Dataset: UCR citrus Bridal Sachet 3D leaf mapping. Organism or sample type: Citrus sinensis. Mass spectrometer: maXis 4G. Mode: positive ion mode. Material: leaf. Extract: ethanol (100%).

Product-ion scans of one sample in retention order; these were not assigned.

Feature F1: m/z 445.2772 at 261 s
| MZ | Abundance |
| --- | --- |
| 87.045 | 2 |
| 111.043 | 2 |
| 117.094 | 1 |
| 119.107 | 1 |
| 127.084 | 2 |
| 135.108 | 1 |
| 219.017 | 1 |
| 252.200 | 2 |
| 266.204 | 2 |
| 291.214 | 3 |
| 346.059 | 2 |
| 347.186 | 2 |
| 426.307 | 2 |
| 434.167 | 2 |
| 443.263 | 17 |
| 443.313 | 1 |
| 443.532 | 2 |
| 445.278 | 100 |

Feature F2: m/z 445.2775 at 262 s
| MZ | Abundance |
| --- | --- |
| 117.090 | 1 |
| 130.954 | 1 |
| 167.064 | 1 |
| 231.051 | 1 |
| 233.175 | 1 |
| 241.161 | 1 |
| 252.205 | 1 |
| 272.122 | 1 |
| 328.106 | 1 |
| 339.085 | 1 |
| 346.059 | 1 |
| 365.166 | 1 |
| 392.150 | 1 |
| 398.151 | 1 |
| 422.168 | 1 |
| 443.206 | 1 |
| 443.262 | 7 |
| 445.278 | 100 |

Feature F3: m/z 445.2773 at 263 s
| MZ | Abundance |
| --- | --- |
| 115.076 | 1 |
| 117.089 | 1 |
| 195.112 | 1 |
| 221.132 | 1 |
| 278.979 | 1 |
| 344.080 | 1 |
| 346.069 | 1 |
| 367.121 | 1 |
| 394.690 | 1 |
| 396.041 | 1 |
| 412.166 | 1 |
| 415.121 | 1 |
| 425.283 | 1 |
| 429.401 | 1 |
| 442.334 | 1 |
| 443.185 | 1 |
| 443.262 | 7 |
| 445.277 | 100 |

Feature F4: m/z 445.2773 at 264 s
| MZ | Abundance |
| --- | --- |
| 127.045 | 1 |
| 131.045 | 1 |
| 177.085 | 1 |
| 179.020 | 1 |
| 221.128 | 2 |
| 241.069 | 1 |
| 257.121 | 1 |
| 257.189 | 1 |
| 278.101 | 1 |
| 285.107 | 1 |
| 299.101 | 1 |
| 301.109 | 1 |
| 329.063 | 1 |
| 417.173 | 1 |
| 434.288 | 1 |
| 443.264 | 4 |
| 443.324 | 1 |
| 445.277 | 100 |

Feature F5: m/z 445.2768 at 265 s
| MZ | Abundance |
| --- | --- |
| 158.051 | 1 |
| 189.048 | 1 |
| 207.065 | 1 |
| 208.122 | 1 |
| 211.091 | 2 |
| 213.138 | 2 |
| 245.148 | 2 |
| 262.949 | 1 |
| 271.120 | 2 |
| 325.115 | 1 |
| 331.072 | 2 |
| 365.849 | 2 |
| 380.088 | 2 |
| 389.095 | 2 |
| 407.111 | 2 |
| 443.225 | 2 |
| 443.259 | 5 |
| 445.279 | 100 |

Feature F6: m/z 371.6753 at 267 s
| MZ | Abundance |
| --- | --- |
| 117.027 | 4 |
| 188.051 | 4 |
| 197.103 | 4 |
| 257.111 | 8 |
| 271.054 | 4 |
| 301.142 | 6 |
| 328.064 | 5 |
| 328.151 | 5 |
| 335.664 | 6 |
| 340.655 | 4 |
| 343.079 | 42 |
| 349.660 | 20 |
| 350.172 | 4 |
| 358.105 | 6 |
| 360.082 | 5 |
| 362.668 | 6 |
| 363.175 | 7 |
| 371.676 | 100 |

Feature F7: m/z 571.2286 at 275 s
| MZ | Abundance |
| --- | --- |
| 85.022 | 3 |
| 109.032 | 4 |
| 117.070 | 11 |
| 127.042 | 3 |
| 144.981 | 3 |
| 147.053 | 6 |
| 159.080 | 3 |
| 159.117 | 33 |
| 160.120 | 7 |
| 177.130 | 6 |
| 184.121 | 2 |
| 225.134 | 3 |
| 299.119 | 3 |
| 305.163 | 3 |
| 323.174 | 20 |
| 324.179 | 5 |
| 569.293 | 9 |
| 571.229 | 100 |

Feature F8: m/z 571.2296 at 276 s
| MZ | Abundance |
| --- | --- |
| 85.030 | 7 |
| 103.045 | 5 |
| 123.073 | 6 |
| 127.039 | 5 |
| 130.071 | 8 |
| 131.085 | 5 |
| 147.055 | 7 |
| 159.114 | 17 |
| 164.049 | 5 |
| 177.123 | 6 |
| 305.163 | 7 |
| 323.172 | 26 |
| 345.146 | 7 |
| 355.377 | 6 |
| 390.121 | 5 |
| 569.295 | 66 |
| 569.374 | 8 |
| 571.233 | 100 |

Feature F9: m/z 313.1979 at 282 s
| MZ | Abundance |
| --- | --- |
| 131.049 | 5 |
| 149.061 | 3 |
| 151.101 | 4 |
| 197.012 | 3 |
| 253.983 | 3 |
| 269.203 | 5 |
| 276.214 | 3 |
| 278.256 | 4 |
| 284.109 | 3 |
| 311.176 | 7 |
| 313.198 | 100 |

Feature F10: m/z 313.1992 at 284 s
| MZ | Abundance |
| --- | --- |
| 105.029 | 7 |
| 125.098 | 6 |
| 131.053 | 7 |
| 147.112 | 6 |
| 155.103 | 8 |
| 182.025 | 6 |
| 207.016 | 6 |
| 223.097 | 6 |
| 226.062 | 16 |
| 227.065 | 6 |
| 254.057 | 10 |
| 272.053 | 8 |
| 282.053 | 18 |
| 282.086 | 7 |
| 295.224 | 6 |
| 301.066 | 9 |
| 311.161 | 5 |
| 313.197 | 100 |

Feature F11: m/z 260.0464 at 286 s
| MZ | Abundance |
| --- | --- |
| 158.025 | 19 |
| 169.931 | 6 |
| 186.028 | 15 |
| 186.948 | 6 |
| 187.031 | 17 |
| 188.026 | 9 |
| 191.003 | 18 |
| 195.035 | 24 |
| 196.032 | 9 |
| 209.014 | 9 |
| 223.062 | 22 |
| 224.068 | 47 |
| 224.991 | 9 |
| 225.041 | 34 |
| 226.040 | 17 |
| 228.022 | 14 |
| 253.036 | 6 |
| 260.046 | 100 |

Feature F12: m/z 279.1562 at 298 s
| MZ | Abundance |
| --- | --- |
| 190.122 | 7 |
| 239.142 | 11 |
| 242.039 | 5 |
| 253.098 | 7 |
| 254.943 | 6 |
| 261.183 | 8 |
| 262.149 | 7 |
| 279.159 | 100 |

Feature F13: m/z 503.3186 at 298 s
| MZ | Abundance |
| --- | --- |
| 81.070 | 3 |
| 97.029 | 2 |
| 135.003 | 2 |
| 146.051 | 3 |
| 165.105 | 4 |
| 187.075 | 2 |
| 201.074 | 3 |
| 346.083 | 2 |
| 359.138 | 2 |
| 380.193 | 2 |
| 385.174 | 3 |
| 390.029 | 2 |
| 396.136 | 3 |
| 460.045 | 3 |
| 500.366 | 2 |
| 501.273 | 3 |
| 501.312 | 11 |
| 503.319 | 100 |

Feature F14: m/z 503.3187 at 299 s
| MZ | Abundance |
| --- | --- |
| 175.138 | 2 |
| 207.059 | 1 |
| 245.115 | 2 |
| 269.038 | 2 |
| 278.113 | 2 |
| 305.088 | 2 |
| 362.003 | 4 |
| 393.139 | 3 |
| 413.050 | 2 |
| 419.952 | 2 |
| 445.279 | 2 |
| 459.033 | 3 |
| 483.361 | 2 |
| 490.987 | 1 |
| 500.407 | 2 |
| 501.306 | 8 |
| 501.384 | 2 |
| 503.318 | 100 |

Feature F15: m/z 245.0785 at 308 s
| MZ | Abundance |
| --- | --- |
| 155.000 | 6 |
| 172.029 | 6 |
| 196.089 | 5 |
| 201.055 | 5 |
| 205.003 | 5 |
| 205.114 | 5 |
| 211.039 | 5 |
| 214.013 | 7 |
| 217.997 | 5 |
| 219.047 | 11 |
| 221.045 | 7 |
| 223.035 | 6 |
| 223.060 | 7 |
| 225.983 | 6 |
| 231.157 | 6 |
| 235.986 | 6 |
| 239.023 | 5 |
| 245.078 | 100 |

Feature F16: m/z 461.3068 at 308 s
| MZ | Abundance |
| --- | --- |
| 129.076 | 3 |
| 145.023 | 3 |
| 183.043 | 2 |
| 188.090 | 3 |
| 223.944 | 2 |
| 233.105 | 2 |
| 248.086 | 3 |
| 258.974 | 3 |
| 259.944 | 2 |
| 264.932 | 2 |
| 302.118 | 3 |
| 345.130 | 3 |
| 368.042 | 2 |
| 375.040 | 2 |
| 380.809 | 4 |
| 405.168 | 3 |
| 459.291 | 14 |
| 461.308 | 100 |

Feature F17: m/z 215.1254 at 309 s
| MZ | Abundance |
| --- | --- |
| 107.082 | 15 |
| 130.009 | 11 |
| 137.073 | 15 |
| 149.016 | 19 |
| 163.114 | 10 |
| 171.088 | 21 |
| 175.022 | 12 |
| 176.036 | 15 |
| 176.079 | 10 |
| 179.102 | 19 |
| 193.119 | 11 |
| 193.837 | 12 |
| 202.126 | 16 |
| 204.116 | 17 |
| 207.987 | 12 |
| 210.021 | 14 |
| 211.088 | 14 |
| 215.123 | 100 |

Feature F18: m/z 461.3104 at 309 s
| MZ | Abundance |
| --- | --- |
| 85.064 | 2 |
| 163.035 | 3 |
| 207.053 | 4 |
| 219.092 | 2 |
| 291.071 | 3 |
| 300.033 | 2 |
| 345.423 | 3 |
| 347.173 | 3 |
| 369.043 | 3 |
| 383.911 | 4 |
| 403.253 | 4 |
| 416.117 | 3 |
| 431.093 | 3 |
| 441.345 | 3 |
| 446.080 | 3 |
| 458.351 | 3 |
| 459.289 | 11 |
| 461.307 | 100 |

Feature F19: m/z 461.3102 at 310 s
| MZ | Abundance |
| --- | --- |
| 121.106 | 5 |
| 129.073 | 5 |
| 140.999 | 4 |
| 162.994 | 4 |
| 165.080 | 4 |
| 170.108 | 5 |
| 175.131 | 8 |
| 181.053 | 4 |
| 196.024 | 6 |
| 210.002 | 5 |
| 225.017 | 9 |
| 246.113 | 4 |
| 323.007 | 5 |
| 347.251 | 4 |
| 416.089 | 8 |
| 418.921 | 6 |
| 459.291 | 7 |
| 461.309 | 100 |

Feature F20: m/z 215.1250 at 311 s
| MZ | Abundance |
| --- | --- |
| 93.072 | 13 |
| 97.065 | 11 |
| 105.055 | 25 |
| 132.957 | 9 |
| 132.999 | 11 |
| 150.043 | 12 |
| 151.057 | 9 |
| 154.094 | 11 |
| 162.064 | 14 |
| 171.078 | 14 |
| 175.109 | 20 |
| 179.098 | 10 |
| 189.084 | 11 |
| 194.039 | 21 |
| 194.074 | 12 |
| 197.128 | 10 |
| 203.008 | 20 |
| 215.124 | 100 |

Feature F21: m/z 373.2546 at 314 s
| MZ | Abundance |
| --- | --- |
| 197.005 | 8 |
| 221.112 | 4 |
| 245.089 | 5 |
| 263.104 | 4 |
| 276.117 | 4 |
| 277.225 | 4 |
| 302.038 | 6 |
| 327.048 | 23 |
| 330.039 | 8 |
| 342.073 | 6 |
| 343.083 | 5 |
| 345.060 | 8 |
| 346.059 | 6 |
| 357.092 | 8 |
| 360.099 | 5 |
| 367.336 | 4 |
| 371.259 | 4 |
| 373.257 | 100 |

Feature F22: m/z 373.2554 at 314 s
| MZ | Abundance |
| --- | --- |
| 150.963 | 2 |
| 204.070 | 3 |
| 238.064 | 3 |
| 243.184 | 3 |
| 281.151 | 4 |
| 300.095 | 3 |
| 302.022 | 3 |
| 302.051 | 2 |
| 303.048 | 5 |
| 317.166 | 2 |
| 327.044 | 8 |
| 330.036 | 8 |
| 342.065 | 4 |
| 343.078 | 5 |
| 345.055 | 33 |
| 360.083 | 5 |
| 371.239 | 4 |
| 373.256 | 100 |

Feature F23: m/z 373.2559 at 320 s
| MZ | Abundance |
| --- | --- |
| 203.982 | 2 |
| 212.054 | 3 |
| 243.053 | 3 |
| 268.260 | 3 |
| 297.182 | 3 |
| 297.893 | 3 |
| 302.021 | 3 |
| 327.044 | 5 |
| 331.044 | 3 |
| 343.098 | 3 |
| 345.064 | 18 |
| 354.279 | 3 |
| 359.061 | 2 |
| 360.122 | 2 |
| 371.128 | 2 |
| 371.159 | 2 |
| 371.242 | 10 |
| 373.255 | 100 |

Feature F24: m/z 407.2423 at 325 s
| MZ | Abundance |
| --- | --- |
| 177.053 | 7 |
| 197.139 | 11 |
| 198.962 | 8 |
| 215.054 | 8 |
| 251.180 | 8 |
| 271.001 | 10 |
| 274.045 | 9 |
| 298.686 | 9 |
| 343.960 | 8 |
| 349.154 | 10 |
| 350.172 | 7 |
| 357.083 | 9 |
| 365.082 | 11 |
| 367.169 | 8 |
| 375.094 | 7 |
| 405.020 | 12 |
| 405.144 | 7 |
| 407.243 | 100 |

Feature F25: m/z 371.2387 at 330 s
| MZ | Abundance |
| --- | --- |
| 125.135 | 9 |
| 185.028 | 5 |
| 194.124 | 6 |
| 225.077 | 9 |
| 258.148 | 4 |
| 266.080 | 7 |
| 272.055 | 5 |
| 300.094 | 6 |
| 312.091 | 6 |
| 343.081 | 8 |
| 360.081 | 6 |
| 364.202 | 4 |
| 371.241 | 100 |

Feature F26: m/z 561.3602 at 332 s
| MZ | Abundance |
| --- | --- |
| 143.087 | 2 |
| 149.132 | 2 |
| 177.072 | 4 |
| 249.180 | 3 |
| 313.215 | 2 |
| 327.168 | 2 |
| 356.972 | 2 |
| 366.919 | 3 |
| 390.360 | 3 |
| 401.010 | 3 |
| 448.295 | 2 |
| 452.883 | 2 |
| 467.428 | 4 |
| 479.514 | 3 |
| 536.482 | 3 |
| 559.343 | 11 |
| 559.386 | 3 |
| 561.361 | 100 |

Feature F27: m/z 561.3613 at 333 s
| MZ | Abundance |
| --- | --- |
| 177.047 | 2 |
| 251.168 | 2 |
| 397.236 | 2 |
| 440.539 | 2 |
| 441.935 | 2 |
| 471.065 | 2 |
| 472.652 | 2 |
| 483.160 | 2 |
| 483.353 | 2 |
| 489.170 | 2 |
| 517.251 | 2 |
| 519.012 | 2 |
| 532.087 | 2 |
| 541.399 | 2 |
| 552.550 | 2 |
| 558.314 | 2 |
| 559.349 | 12 |
| 561.363 | 100 |

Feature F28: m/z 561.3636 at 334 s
| MZ | Abundance |
| --- | --- |
| 105.028 | 2 |
| 117.096 | 2 |
| 157.102 | 2 |
| 201.074 | 2 |
| 233.109 | 3 |
| 275.926 | 2 |
| 285.100 | 2 |
| 291.031 | 2 |
| 302.968 | 2 |
| 305.015 | 2 |
| 353.019 | 2 |
| 434.154 | 2 |
| 467.951 | 2 |
| 468.711 | 2 |
| 517.192 | 2 |
| 541.409 | 5 |
| 559.342 | 7 |
| 561.362 | 100 |

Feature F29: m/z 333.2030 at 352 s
| MZ | Abundance |
| --- | --- |
| 99.083 | 5 |
| 102.948 | 6 |
| 181.014 | 7 |
| 205.020 | 9 |
| 291.117 | 7 |
| 311.044 | 5 |
| 312.119 | 7 |
| 333.200 | 100 |

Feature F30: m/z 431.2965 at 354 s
| MZ | Abundance |
| --- | --- |
| 129.055 | 9 |
| 196.958 | 10 |
| 245.106 | 13 |
| 288.120 | 7 |
| 374.891 | 7 |
| 387.988 | 9 |
| 402.100 | 9 |
| 408.824 | 7 |
| 413.289 | 6 |
| 418.497 | 13 |
| 418.849 | 6 |
| 431.296 | 100 |

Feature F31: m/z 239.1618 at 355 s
| MZ | Abundance |
| --- | --- |
| 81.070 | 9 |
| 107.089 | 10 |
| 139.019 | 10 |
| 149.060 | 23 |
| 151.977 | 11 |
| 157.064 | 10 |
| 166.030 | 10 |
| 179.101 | 9 |
| 183.070 | 13 |
| 184.093 | 11 |
| 188.979 | 9 |
| 193.091 | 10 |
| 204.934 | 11 |
| 211.769 | 10 |
| 215.008 | 10 |
| 229.997 | 10 |
| 232.141 | 15 |
| 239.159 | 100 |

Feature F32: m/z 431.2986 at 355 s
| MZ | Abundance |
| --- | --- |
| 239.161 | 5 |
| 290.059 | 3 |
| 311.114 | 4 |
| 320.006 | 5 |
| 324.065 | 7 |
| 336.914 | 7 |
| 338.067 | 6 |
| 347.214 | 6 |
| 350.884 | 3 |
| 416.187 | 6 |
| 429.277 | 10 |
| 431.300 | 100 |

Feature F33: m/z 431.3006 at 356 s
| MZ | Abundance |
| --- | --- |
| 177.991 | 3 |
| 184.125 | 4 |
| 229.072 | 2 |
| 304.058 | 4 |
| 312.965 | 5 |
| 387.189 | 4 |
| 392.829 | 3 |
| 393.050 | 5 |
| 407.196 | 3 |
| 429.280 | 10 |
| 431.298 | 100 |

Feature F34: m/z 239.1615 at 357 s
| MZ | Abundance |
| --- | --- |
| 123.101 | 8 |
| 127.094 | 7 |
| 133.010 | 8 |
| 144.070 | 9 |
| 155.058 | 8 |
| 161.013 | 10 |
| 175.077 | 11 |
| 187.029 | 9 |
| 194.010 | 8 |
| 198.114 | 8 |
| 199.010 | 9 |
| 206.030 | 13 |
| 206.098 | 13 |
| 209.107 | 14 |
| 226.982 | 11 |
| 230.114 | 7 |
| 232.069 | 12 |
| 239.161 | 100 |

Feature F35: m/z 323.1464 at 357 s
| MZ | Abundance |
| --- | --- |
| 172.951 | 6 |
| 250.048 | 9 |
| 262.027 | 8 |
| 262.944 | 5 |
| 288.988 | 9 |
| 296.065 | 9 |
| 302.047 | 9 |
| 321.210 | 4 |
| 323.147 | 100 |

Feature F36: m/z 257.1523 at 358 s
| MZ | Abundance |
| --- | --- |
| 136.923 | 12 |
| 142.066 | 14 |
| 143.083 | 9 |
| 167.069 | 11 |
| 181.037 | 13 |
| 181.101 | 12 |
| 182.087 | 11 |
| 203.029 | 13 |
| 204.894 | 10 |
| 208.017 | 15 |
| 227.126 | 12 |
| 230.145 | 11 |
| 237.018 | 15 |
| 244.092 | 17 |
| 246.128 | 9 |
| 249.042 | 9 |
| 253.025 | 9 |
| 257.154 | 100 |

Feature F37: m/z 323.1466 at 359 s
| MZ | Abundance |
| --- | --- |
| 181.068 | 3 |
| 197.955 | 6 |
| 205.987 | 8 |
| 231.122 | 10 |
| 251.171 | 4 |
| 260.121 | 7 |
| 268.195 | 8 |
| 269.026 | 7 |
| 303.156 | 11 |
| 305.243 | 3 |
| 323.145 | 100 |

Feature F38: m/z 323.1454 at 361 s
| MZ | Abundance |
| --- | --- |
| 147.034 | 6 |
| 253.129 | 7 |
| 283.123 | 12 |
| 298.036 | 6 |
| 317.027 | 11 |
| 321.195 | 5 |
| 323.147 | 100 |

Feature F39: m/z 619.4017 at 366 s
| MZ | Abundance |
| --- | --- |
| 118.071 | 5 |
| 234.914 | 4 |
| 285.043 | 4 |
| 322.897 | 4 |
| 323.143 | 6 |
| 354.195 | 4 |
| 363.141 | 4 |
| 371.407 | 4 |
| 374.061 | 5 |
| 398.062 | 4 |
| 476.017 | 5 |
| 546.799 | 6 |
| 570.488 | 7 |
| 612.122 | 6 |
| 616.651 | 4 |
| 617.177 | 4 |
| 617.395 | 12 |
| 619.403 | 100 |

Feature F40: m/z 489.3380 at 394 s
| MZ | Abundance |
| --- | --- |
| 117.093 | 5 |
| 189.115 | 6 |
| 207.138 | 5 |
| 216.043 | 3 |
| 223.184 | 6 |
| 284.106 | 6 |
| 320.105 | 4 |
| 388.998 | 4 |
| 389.055 | 4 |
| 396.083 | 4 |
| 429.042 | 3 |
| 484.791 | 3 |
| 487.325 | 19 |
| 489.341 | 100 |

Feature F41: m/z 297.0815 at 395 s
| MZ | Abundance |
| --- | --- |
| 95.083 | 18 |
| 147.120 | 10 |
| 161.130 | 11 |
| 207.022 | 16 |
| 225.041 | 14 |
| 227.023 | 18 |
| 229.004 | 14 |
| 248.986 | 10 |
| 254.992 | 14 |
| 265.022 | 16 |
| 266.022 | 11 |
| 266.999 | 59 |
| 267.028 | 15 |
| 281.055 | 31 |
| 282.056 | 15 |
| 283.031 | 100 |
| 285.027 | 34 |
| 297.078 | 11 |

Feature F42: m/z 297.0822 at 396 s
| MZ | Abundance |
| --- | --- |
| 126.039 | 19 |
| 179.004 | 14 |
| 195.025 | 20 |
| 196.975 | 16 |
| 208.990 | 25 |
| 218.105 | 26 |
| 225.038 | 79 |
| 227.016 | 31 |
| 248.987 | 39 |
| 265.022 | 27 |
| 266.053 | 16 |
| 266.995 | 100 |
| 268.000 | 30 |
| 281.051 | 80 |
| 283.011 | 45 |
| 283.032 | 56 |
| 284.030 | 44 |
| 285.018 | 27 |

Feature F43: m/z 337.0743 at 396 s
| MZ | Abundance |
| --- | --- |
| 119.087 | 3 |
| 194.994 | 3 |
| 206.985 | 3 |
| 207.033 | 3 |
| 219.067 | 3 |
| 220.015 | 4 |
| 223.955 | 3 |
| 225.067 | 3 |
| 227.007 | 3 |
| 227.033 | 6 |
| 228.034 | 2 |
| 237.074 | 4 |
| 241.025 | 2 |
| 276.875 | 2 |
| 281.047 | 2 |
| 286.029 | 4 |
| 331.105 | 3 |
| 337.074 | 100 |

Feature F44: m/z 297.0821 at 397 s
| MZ | Abundance |
| --- | --- |
| 106.038 | 22 |
| 125.097 | 30 |
| 163.974 | 18 |
| 178.999 | 16 |
| 182.971 | 17 |
| 196.035 | 21 |
| 200.964 | 18 |
| 209.014 | 34 |
| 213.009 | 19 |
| 225.042 | 41 |
| 250.851 | 18 |
| 265.016 | 31 |
| 266.993 | 60 |
| 268.009 | 28 |
| 281.046 | 51 |
| 283.029 | 100 |
| 284.002 | 17 |
| 288.114 | 17 |

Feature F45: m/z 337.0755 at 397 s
| MZ | Abundance |
| --- | --- |
| 105.034 | 2 |
| 180.961 | 2 |
| 192.932 | 2 |
| 195.052 | 3 |
| 225.063 | 2 |
| 228.038 | 4 |
| 243.019 | 2 |
| 253.025 | 4 |
| 284.031 | 3 |
| 297.057 | 2 |
| 302.976 | 2 |
| 312.283 | 3 |
| 317.023 | 2 |
| 333.306 | 1 |
| 335.302 | 2 |
| 337.075 | 100 |

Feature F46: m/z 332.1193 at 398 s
| MZ | Abundance |
| --- | --- |
| 149.082 | 30 |
| 168.986 | 48 |
| 207.034 | 26 |
| 208.970 | 16 |
| 223.059 | 74 |
| 224.062 | 39 |
| 224.095 | 68 |
| 225.043 | 100 |
| 227.023 | 36 |
| 247.172 | 32 |
| 251.169 | 51 |
| 282.057 | 29 |
| 299.080 | 43 |
| 300.017 | 23 |
| 300.075 | 42 |
| 301.056 | 29 |
| 330.198 | 45 |

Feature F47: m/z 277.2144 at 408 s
| MZ | Abundance |
| --- | --- |
| 80.054 | 50 |
| 84.957 | 64 |
| 107.083 | 52 |
| 127.076 | 52 |
| 135.112 | 76 |
| 137.049 | 55 |
| 147.116 | 55 |
| 155.111 | 62 |
| 164.913 | 55 |
| 165.052 | 57 |
| 203.105 | 57 |
| 208.014 | 83 |
| 221.115 | 100 |
| 229.079 | 69 |
| 233.108 | 76 |
| 253.062 | 52 |
| 263.044 | 83 |
| 274.097 | 52 |

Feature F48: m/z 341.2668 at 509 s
| MZ | Abundance |
| --- | --- |
| 148.978 | 3 |
| 203.900 | 5 |
| 222.002 | 7 |
| 237.972 | 5 |
| 317.139 | 4 |
| 341.265 | 100 |

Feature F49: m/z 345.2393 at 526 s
| MZ | Abundance |
| --- | --- |
| 77.007 | 10 |
| 163.076 | 10 |
| 202.956 | 7 |
| 215.987 | 6 |
| 220.903 | 10 |
| 270.992 | 7 |
| 300.687 | 8 |
| 305.272 | 7 |
| 341.069 | 5 |
| 345.241 | 100 |

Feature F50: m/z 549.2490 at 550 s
| MZ | Abundance |
| --- | --- |
| 390.192 | 4 |
| 393.200 | 9 |
| 405.195 | 7 |
| 406.216 | 4 |
| 407.225 | 4 |
| 419.214 | 7 |
| 421.236 | 7 |
| 433.203 | 10 |
| 434.196 | 5 |
| 435.215 | 5 |
| 436.227 | 5 |
| 447.219 | 6 |
| 448.213 | 4 |
| 449.267 | 5 |
| 461.199 | 10 |
| 521.260 | 25 |
| 522.254 | 8 |
| 549.250 | 100 |

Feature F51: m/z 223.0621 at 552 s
| MZ | Abundance |
| --- | --- |
| 125.984 | 4 |
| 149.020 | 5 |
| 151.022 | 4 |
| 153.950 | 3 |
| 179.102 | 5 |
| 191.123 | 12 |
| 192.001 | 4 |
| 198.127 | 6 |
| 200.027 | 4 |
| 200.968 | 6 |
| 201.966 | 5 |
| 207.032 | 8 |
| 207.111 | 8 |
| 212.146 | 13 |
| 215.034 | 7 |
| 221.146 | 4 |
| 223.061 | 100 |

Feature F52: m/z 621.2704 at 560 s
| MZ | Abundance |
| --- | --- |
| 403.150 | 3 |
| 417.208 | 3 |
| 433.196 | 4 |
| 434.202 | 4 |
| 434.267 | 2 |
| 446.213 | 3 |
| 447.223 | 4 |
| 448.230 | 4 |
| 503.234 | 3 |
| 519.250 | 3 |
| 521.258 | 4 |
| 522.246 | 2 |
| 547.229 | 10 |
| 549.242 | 10 |
| 563.838 | 3 |
| 571.164 | 2 |
| 593.278 | 4 |
| 621.269 | 100 |

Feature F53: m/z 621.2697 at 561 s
| MZ | Abundance |
| --- | --- |
| 158.984 | 6 |
| 379.462 | 6 |
| 400.340 | 6 |
| 406.404 | 5 |
| 416.152 | 5 |
| 433.198 | 13 |
| 447.200 | 9 |
| 448.228 | 7 |
| 449.257 | 5 |
| 477.235 | 5 |
| 487.211 | 11 |
| 505.223 | 15 |
| 547.233 | 24 |
| 548.248 | 8 |
| 549.259 | 5 |
| 593.288 | 11 |
| 594.280 | 11 |
| 621.271 | 100 |

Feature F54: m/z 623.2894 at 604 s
| MZ | Abundance |
| --- | --- |
| 440.209 | 8 |
| 448.207 | 9 |
| 460.229 | 11 |
| 461.202 | 15 |
| 475.219 | 12 |
| 476.204 | 17 |
| 477.228 | 10 |
| 490.240 | 8 |
| 493.214 | 8 |
| 531.246 | 19 |
| 549.296 | 9 |
| 550.232 | 11 |
| 551.268 | 8 |
| 559.242 | 8 |
| 560.232 | 10 |
| 605.277 | 14 |
| 606.275 | 10 |
| 623.294 | 100 |

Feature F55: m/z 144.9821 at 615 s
| MZ | Abundance |
| --- | --- |
| 84.959 | 8 |
| 115.960 | 5 |
| 121.966 | 100 |
| 133.958 | 7 |
| 144.978 | 51 |

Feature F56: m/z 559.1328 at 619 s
| MZ | Abundance |
| --- | --- |
| 87.975 | 1 |
| 93.072 | 1 |
| 150.055 | 1 |
| 225.057 | 2 |
| 227.045 | 1 |
| 245.062 | 2 |
| 268.991 | 1 |
| 286.008 | 1 |
| 299.059 | 2 |
| 300.057 | 1 |
| 301.063 | 3 |
| 321.052 | 1 |
| 356.081 | 1 |
| 357.068 | 2 |
| 373.095 | 4 |
| 544.748 | 1 |
| 556.943 | 1 |
| 559.132 | 100 |

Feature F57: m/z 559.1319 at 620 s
| MZ | Abundance |
| --- | --- |
| 223.065 | 1 |
| 224.059 | 1 |
| 225.064 | 1 |
| 227.039 | 1 |
| 285.007 | 1 |
| 301.085 | 1 |
| 357.073 | 1 |
| 371.103 | 1 |
| 372.101 | 2 |
| 373.099 | 4 |
| 374.100 | 1 |
| 375.098 | 1 |
| 559.132 | 100 |

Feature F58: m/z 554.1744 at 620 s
| MZ | Abundance |
| --- | --- |
| 207.031 | 10 |
| 223.063 | 85 |
| 224.066 | 8 |
| 225.040 | 70 |
| 226.043 | 14 |
| 267.000 | 18 |
| 268.975 | 8 |
| 281.049 | 13 |
| 283.033 | 10 |
| 285.013 | 31 |
| 297.084 | 11 |
| 299.057 | 47 |
| 300.059 | 14 |
| 355.068 | 53 |
| 356.066 | 14 |
| 371.099 | 100 |
| 372.109 | 13 |
| 373.102 | 16 |

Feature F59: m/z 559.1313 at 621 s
| MZ | Abundance |
| --- | --- |
| 223.064 | 2 |
| 224.059 | 1 |
| 225.041 | 1 |
| 225.061 | 1 |
| 227.035 | 1 |
| 283.043 | 1 |
| 287.009 | 1 |
| 297.083 | 1 |
| 299.063 | 1 |
| 301.058 | 1 |
| 315.090 | 1 |
| 357.075 | 1 |
| 371.096 | 2 |
| 372.102 | 2 |
| 373.095 | 3 |
| 374.095 | 1 |
| 375.095 | 1 |
| 559.131 | 100 |

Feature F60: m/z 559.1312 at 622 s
| MZ | Abundance |
| --- | --- |
| 164.081 | 1 |
| 205.025 | 1 |
| 225.063 | 2 |
| 226.061 | 1 |
| 227.041 | 1 |
| 243.088 | 1 |
| 300.058 | 1 |
| 343.052 | 1 |
| 356.021 | 1 |
| 357.058 | 1 |
| 371.112 | 1 |
| 372.100 | 1 |
| 373.090 | 3 |
| 501.273 | 1 |
| 511.609 | 1 |
| 533.313 | 1 |
| 547.675 | 1 |
| 559.133 | 100 |

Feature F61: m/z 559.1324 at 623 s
| MZ | Abundance |
| --- | --- |
| 126.069 | 7 |
| 164.917 | 5 |
| 183.051 | 5 |
| 223.059 | 6 |
| 225.042 | 4 |
| 246.864 | 4 |
| 298.050 | 8 |
| 299.063 | 5 |
| 327.855 | 8 |
| 385.849 | 5 |
| 410.891 | 4 |
| 448.009 | 6 |
| 466.991 | 6 |
| 499.347 | 5 |
| 547.044 | 6 |
| 559.132 | 100 |

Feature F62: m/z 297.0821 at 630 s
| MZ | Abundance |
| --- | --- |
| 105.032 | 39 |
| 190.998 | 31 |
| 209.011 | 34 |
| 211.989 | 27 |
| 217.853 | 37 |
| 225.054 | 31 |
| 236.093 | 40 |
| 237.962 | 31 |
| 267.000 | 100 |
| 267.997 | 42 |
| 281.050 | 42 |
| 283.026 | 74 |
| 286.024 | 32 |
| 295.141 | 31 |

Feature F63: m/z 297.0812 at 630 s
| MZ | Abundance |
| --- | --- |
| 121.100 | 15 |
| 180.982 | 16 |
| 192.844 | 11 |
| 211.022 | 11 |
| 229.030 | 14 |
| 248.007 | 15 |
| 266.993 | 22 |
| 267.996 | 30 |
| 277.181 | 11 |
| 281.051 | 100 |
| 281.337 | 15 |
| 282.054 | 42 |
| 283.028 | 100 |
| 284.032 | 15 |
| 285.010 | 22 |
| 295.149 | 16 |
| 295.197 | 13 |
| 297.081 | 56 |

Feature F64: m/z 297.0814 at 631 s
| MZ | Abundance |
| --- | --- |
| 160.985 | 23 |
| 175.148 | 16 |
| 194.942 | 15 |
| 205.973 | 24 |
| 211.011 | 18 |
| 225.040 | 92 |
| 226.043 | 31 |
| 227.024 | 31 |
| 239.099 | 15 |
| 265.011 | 18 |
| 266.999 | 84 |
| 268.003 | 46 |
| 281.050 | 75 |
| 282.049 | 15 |
| 283.033 | 66 |
| 284.036 | 37 |
| 295.160 | 33 |
| 297.079 | 100 |

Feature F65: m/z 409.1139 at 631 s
| MZ | Abundance |
| --- | --- |
| 125.032 | 8 |
| 266.009 | 10 |
| 292.149 | 5 |
| 299.785 | 10 |
| 317.013 | 10 |
| 407.210 | 7 |
| 409.110 | 100 |

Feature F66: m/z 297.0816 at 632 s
| MZ | Abundance |
| --- | --- |
| 80.944 | 16 |
| 148.962 | 33 |
| 152.065 | 20 |
| 191.999 | 23 |
| 225.042 | 40 |
| 257.246 | 21 |
| 265.009 | 25 |
| 266.995 | 45 |
| 268.010 | 37 |
| 279.220 | 13 |
| 281.051 | 100 |
| 283.028 | 64 |
| 284.034 | 53 |
| 285.782 | 28 |
| 290.903 | 23 |

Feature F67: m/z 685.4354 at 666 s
| MZ | Abundance |
| --- | --- |
| 178.018 | 2 |
| 197.079 | 3 |
| 295.938 | 3 |
| 353.170 | 2 |
| 353.285 | 33 |
| 354.277 | 6 |
| 355.293 | 2 |
| 359.286 | 3 |
| 398.858 | 2 |
| 513.199 | 2 |
| 553.342 | 2 |
| 598.569 | 2 |
| 629.482 | 2 |
| 663.016 | 2 |
| 664.463 | 3 |
| 665.462 | 3 |
| 682.027 | 2 |
| 685.436 | 100 |

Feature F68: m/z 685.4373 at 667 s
| MZ | Abundance |
| --- | --- |
| 95.045 | 2 |
| 97.101 | 2 |
| 235.947 | 2 |
| 305.870 | 2 |
| 327.077 | 4 |
| 341.238 | 2 |
| 353.134 | 2 |
| 353.284 | 14 |
| 355.223 | 2 |
| 355.288 | 3 |
| 367.256 | 2 |
| 429.170 | 2 |
| 480.279 | 3 |
| 531.741 | 2 |
| 552.344 | 2 |
| 665.456 | 2 |
| 682.505 | 2 |
| 685.440 | 100 |

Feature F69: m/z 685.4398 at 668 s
| MZ | Abundance |
| --- | --- |
| 194.012 | 5 |
| 198.864 | 2 |
| 292.880 | 3 |
| 353.283 | 10 |
| 353.321 | 3 |
| 354.293 | 3 |
| 440.195 | 2 |
| 496.285 | 2 |
| 496.322 | 4 |
| 552.335 | 4 |
| 586.188 | 3 |
| 603.622 | 2 |
| 630.398 | 2 |
| 681.216 | 3 |
| 683.302 | 3 |
| 685.435 | 100 |

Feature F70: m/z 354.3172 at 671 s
| MZ | Abundance |
| --- | --- |
| 77.007 | 19 |
| 95.016 | 9 |
| 101.038 | 13 |
| 117.073 | 10 |
| 121.067 | 9 |
| 123.041 | 9 |
| 129.068 | 10 |
| 149.099 | 13 |
| 181.161 | 9 |
| 215.998 | 9 |
| 226.047 | 8 |
| 313.292 | 16 |
| 314.292 | 10 |
| 331.303 | 41 |
| 333.274 | 9 |
| 333.310 | 15 |
| 349.306 | 10 |
| 354.319 | 100 |

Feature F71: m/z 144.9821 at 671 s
| MZ | Abundance |
| --- | --- |
| 76.934 | 9 |
| 84.958 | 8 |
| 104.048 | 7 |
| 121.964 | 100 |
| 123.952 | 6 |
| 131.961 | 26 |
| 132.963 | 11 |
| 133.961 | 9 |
| 134.959 | 4 |
| 135.994 | 5 |
| 144.980 | 55 |

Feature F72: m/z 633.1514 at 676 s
| MZ | Abundance |
| --- | --- |
| 223.061 | 3 |
| 224.068 | 2 |
| 225.058 | 1 |
| 284.030 | 1 |
| 285.004 | 1 |
| 297.089 | 1 |
| 299.065 | 1 |
| 300.057 | 1 |
| 355.072 | 1 |
| 356.071 | 1 |
| 357.061 | 1 |
| 359.025 | 1 |
| 371.099 | 4 |
| 372.099 | 4 |
| 373.097 | 2 |
| 374.101 | 2 |
| 446.111 | 1 |
| 633.151 | 100 |

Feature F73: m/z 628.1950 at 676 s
| MZ | Abundance |
| --- | --- |
| 149.043 | 12 |
| 167.054 | 14 |
| 223.065 | 91 |
| 225.042 | 60 |
| 266.999 | 16 |
| 281.050 | 19 |
| 285.012 | 52 |
| 297.077 | 19 |
| 299.063 | 43 |
| 300.060 | 16 |
| 301.059 | 15 |
| 355.074 | 67 |
| 356.065 | 36 |
| 359.028 | 14 |
| 371.098 | 100 |
| 372.099 | 22 |
| 373.098 | 22 |
| 445.119 | 18 |

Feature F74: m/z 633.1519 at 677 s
| MZ | Abundance |
| --- | --- |
| 167.057 | 1 |
| 223.065 | 3 |
| 225.047 | 1 |
| 226.034 | 1 |
| 227.037 | 2 |
| 287.006 | 1 |
| 300.061 | 1 |
| 301.055 | 1 |
| 355.073 | 1 |
| 356.075 | 1 |
| 357.066 | 3 |
| 371.101 | 4 |
| 372.102 | 3 |
| 373.100 | 4 |
| 374.100 | 1 |
| 446.117 | 1 |
| 447.123 | 1 |
| 633.151 | 100 |
